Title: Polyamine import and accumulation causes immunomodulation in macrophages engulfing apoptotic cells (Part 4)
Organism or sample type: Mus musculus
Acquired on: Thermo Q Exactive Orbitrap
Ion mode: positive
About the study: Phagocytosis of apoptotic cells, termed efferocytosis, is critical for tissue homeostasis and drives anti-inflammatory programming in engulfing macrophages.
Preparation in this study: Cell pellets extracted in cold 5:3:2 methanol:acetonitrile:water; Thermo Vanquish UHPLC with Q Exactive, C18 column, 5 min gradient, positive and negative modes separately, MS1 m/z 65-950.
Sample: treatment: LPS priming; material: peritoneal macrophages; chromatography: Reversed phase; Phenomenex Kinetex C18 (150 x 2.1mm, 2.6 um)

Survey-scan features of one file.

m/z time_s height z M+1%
195.138 44 5.1e4 - -
103.051 45 1.3e6 - -
102.055 45 8.3e5 - -
139.050 45 7.3e5 - -
114.055 45 5.1e5 - -
121.040 45 5.0e5 - -
137.046 45 3.5e5 - -
315.079 45 2.5e5 - -
146.081 45 2.5e5 - -
180.086 45 1.0e5 - -
354.866 45 1.0e5 - -
452.842 45 9.1e4 - -
226.128 45 8.3e4 - -
194.117 45 6.2e4 - -
154.086 45 5.5e4 - -
101.096 45 4.8e4 - -
182.081 45 4.7e4 - -
293.097 45 1.4e6 1 10
146.027 45 1.1e5 - -
414.970 45 9.1e4 - -
235.092 45 5.7e4 - -
445.825 45 5.0e4 - -
159.076 45 4.7e4 - -
270.933 45 5.0e5 - -
198.097 45 4.6e5 - -
116.011 45 2.4e5 - -
348.856 45 1.8e5 - -
373.910 45 1.6e5 - -
272.929 45 1.6e5 - -
316.994 45 1.2e5 - -
236.994 45 8.4e4 - -
446.833 45 7.4e4 - -
164.070 45 6.8e4 - -
275.959 45 6.4e4 - -
213.112 45 4.7e4 - -
144.982 46 6.3e5 - -
132.066 46 5.6e5 - -
107.071 46 4.3e5 - -
332.932 46 3.7e5 - -
89.060 46 2.0e5 - -
